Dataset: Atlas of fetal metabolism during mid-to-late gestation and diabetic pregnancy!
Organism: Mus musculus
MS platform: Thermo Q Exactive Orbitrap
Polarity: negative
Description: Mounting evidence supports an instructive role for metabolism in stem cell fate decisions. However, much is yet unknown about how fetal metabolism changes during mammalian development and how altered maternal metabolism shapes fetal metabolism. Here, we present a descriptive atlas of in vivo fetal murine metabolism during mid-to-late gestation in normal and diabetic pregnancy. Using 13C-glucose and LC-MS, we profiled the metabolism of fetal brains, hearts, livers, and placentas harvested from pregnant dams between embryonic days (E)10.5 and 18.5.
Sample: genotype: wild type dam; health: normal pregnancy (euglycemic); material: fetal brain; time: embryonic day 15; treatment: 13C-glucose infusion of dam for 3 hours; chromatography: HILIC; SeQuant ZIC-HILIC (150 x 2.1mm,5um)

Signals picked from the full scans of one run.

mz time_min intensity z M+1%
96.9419 9.22 3.8e4 - -
534.7995 9.22 3.7e4 - -
283.0275 9.22 3.2e4 - -
166.0204 9.22 3.2e4 - -
502.0259 9.22 2.2e4 - -
159.0641 9.22 2.0e4 - -
417.0171 9.28 1.3e5 1 23
133.0219 9.28 9.2e4 - -
336.8843 9.28 8.2e4 - -
402.9649 9.28 6.3e4 - -
133.0338 9.28 6.2e4 - -
406.0308 9.28 5.7e4 - -
135.0323 9.28 5.2e4 - -
252.9221 9.28 4.7e4 - -
410.9506 9.28 4.6e4 - -
454.8348 9.28 4.4e4 - -
232.9773 9.28 3.9e4 - -
322.0508 9.28 3.8e4 - -
356.8589 9.28 3.5e4 - -
379.0256 9.28 3.0e4 - -
361.0151 9.28 2.8e4 - -
175.9444 9.28 2.8e4 - -
252.9708 9.28 2.5e4 - -
119.0329 9.28 2.0e4 - -
535.0322 9.33 1.8e5 - -
411.9922 9.33 1.0e5 - -
135.0103 9.33 9.0e4 - -
380.0192 9.33 7.6e4 - -
135.0334 9.33 6.9e4 - -
497.0504 9.33 6.3e4 - -
135.0457 9.33 6.3e4 - -
390.9513 9.33 5.7e4 - -
426.9101 9.33 4.7e4 - -
169.0849 9.33 1.5e4 - -
289.1131 9.38 2.2e5 - -
346.9447 9.38 8.1e4 - -
290.1166 9.38 7.4e4 - -
328.9344 9.38 6.4e4 - -
207.0430 9.38 6.3e4 - -
422.0227 9.38 6.0e4 - -
387.0891 9.38 5.8e4 - -
242.0318 9.38 4.6e4 - -
304.9797 9.38 4.5e4 - -
326.9706 9.38 3.7e4 - -
291.1197 9.38 3.0e4 - -
184.9502 9.38 2.3e4 - -
282.0180 9.43 2.3e5 2 31
523.0528 9.43 2.2e5 - -
293.9667 9.43 1.1e5 - -
135.0222 9.43 4.9e4 - -
587.0251 9.43 4.8e4 - -
361.0051 9.43 4.6e4 - -
283.0211 9.43 4.4e4 - -
365.9871 9.43 3.9e4 - -
154.9798 9.43 2.5e4 - -
449.0298 9.48 7.9e4 - -
182.9535 9.48 6.4e4 - -
665.2093 9.48 4.6e4 - -
283.5229 9.48 4.1e4 - -
79.9551 9.48 2.9e4 - -
126.0010 9.48 2.8e4 - -
183.0020 9.48 2.7e4 - -
182.9436 9.48 2.5e4 - -
139.0127 9.48 2.4e4 - -
294.0127 9.48 2.3e4 - -
134.9856 9.48 2.2e4 - -
821.8837 9.48 1.9e4 - -
74.0229 9.48 1.8e4 - -
338.9858 9.54 1.2e5 - -
723.9052 9.54 1.1e5 1 28
460.0237 9.54 1.0e5 - -
135.0107 9.54 8.2e4 - -
536.0645 9.54 7.7e4 - -
135.0429 9.54 6.0e4 - -
510.9999 9.54 3.5e4 - -
701.9366 9.54 3.1e4 - -
506.1169 9.54 2.7e4 - -
182.8957 9.54 2.5e4 - -
708.0155 9.54 2.5e4 - -
645.9169 9.54 2.2e4 - -
371.9432 9.54 2.1e4 - -
252.4885 9.59 2.1e5 - -
545.9635 9.59 1.3e5 1 24
565.9562 9.59 1.2e5 2 38
570.9585 9.59 9.4e4 1 26
180.5194 9.59 9.3e4 - -
323.0259 9.59 6.9e4 - -
465.4721 9.59 6.3e4 2 33
200.9915 9.59 4.4e4 - -
392.9003 9.59 3.9e4 - -
264.9727 9.59 3.8e4 - -
641.9071 9.59 3.5e4 - -
869.0394 9.59 3.4e4 - -
456.0179 9.59 3.3e4 - -
442.9712 9.59 3.1e4 - -
384.0297 9.59 3.0e4 - -
126.4969 9.59 3.0e4 - -
272.4784 9.59 2.5e4 - -
252.9902 9.59 2.4e4 - -
313.0323 9.59 2.2e4 - -
